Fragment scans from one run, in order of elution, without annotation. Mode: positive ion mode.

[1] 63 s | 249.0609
DOMINANT (over 40%): 249.061
INTERMEDIATE (10 to 40%): 226.923
MINOR (up to 10%): 192.911 208.944 226.954 181.872

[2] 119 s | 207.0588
DOMINANT (over 40%): 207.059
INTERMEDIATE (10 to 40%): 164.040 84.960
MINOR (up to 10%): 163.032 125.986 143.997 165.044 184.970

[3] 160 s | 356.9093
DOMINANT (over 40%): 90.977 220.934
INTERMEDIATE (10 to 40%): 288.921 91.890
MINOR (up to 10%): 91.892 304.180 247.162 253.790 140.883

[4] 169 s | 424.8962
DOMINANT (over 40%): 90.977 220.934
INTERMEDIATE (10 to 40%): 288.922
MINOR (up to 10%): 111.967 110.113 106.038 144.997 68.959 50.077

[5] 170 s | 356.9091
DOMINANT (over 40%): 90.977 220.934
INTERMEDIATE (10 to 40%): 288.921
MINOR (up to 10%): 91.891 291.226 354.903 252.043 277.953 193.965 150.899

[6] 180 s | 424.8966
DOMINANT (over 40%): 90.977 220.935
INTERMEDIATE (10 to 40%): 288.921
MINOR (up to 10%): 252.755 199.245 108.000 344.309 95.976 95.999 209.120

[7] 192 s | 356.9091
DOMINANT (over 40%): 90.977 220.934
INTERMEDIATE (10 to 40%): 288.922
MINOR (up to 10%): 91.891 217.127 298.896 205.035 277.694 225.106 149.846

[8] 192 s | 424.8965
DOMINANT (over 40%): 90.977 220.934
INTERMEDIATE (10 to 40%): 288.921
MINOR (up to 10%): 420.366 240.881 206.225 381.366 350.773 97.939 247.032

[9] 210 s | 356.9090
DOMINANT (over 40%): 90.977 220.934
INTERMEDIATE (10 to 40%): 243.101 288.922
MINOR (up to 10%): 91.890 281.707 268.834 121.002 268.176 225.209

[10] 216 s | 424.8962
DOMINANT (over 40%): 90.977 220.934
INTERMEDIATE (10 to 40%): 288.921
MINOR (up to 10%): 164.144 279.255 91.026 197.860 91.079 76.101

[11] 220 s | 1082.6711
DOMINANT (over 40%): 462.267 337.252 126.022
INTERMEDIATE (10 to 40%): 463.270 319.242 480.278 227.143 338.255 209.133 91.891

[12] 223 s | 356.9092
DOMINANT (over 40%): 90.977 220.934
INTERMEDIATE (10 to 40%): 288.922
MINOR (up to 10%): 306.074 224.757 121.941 328.943 294.074 230.153 158.156

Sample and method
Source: Mus sp.
Mass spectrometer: Q Exactive
Preparation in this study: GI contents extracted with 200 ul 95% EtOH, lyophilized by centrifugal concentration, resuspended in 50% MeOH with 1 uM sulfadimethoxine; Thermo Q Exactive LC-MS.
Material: small intestine lumen contents
Title: Mice GI lumen contents
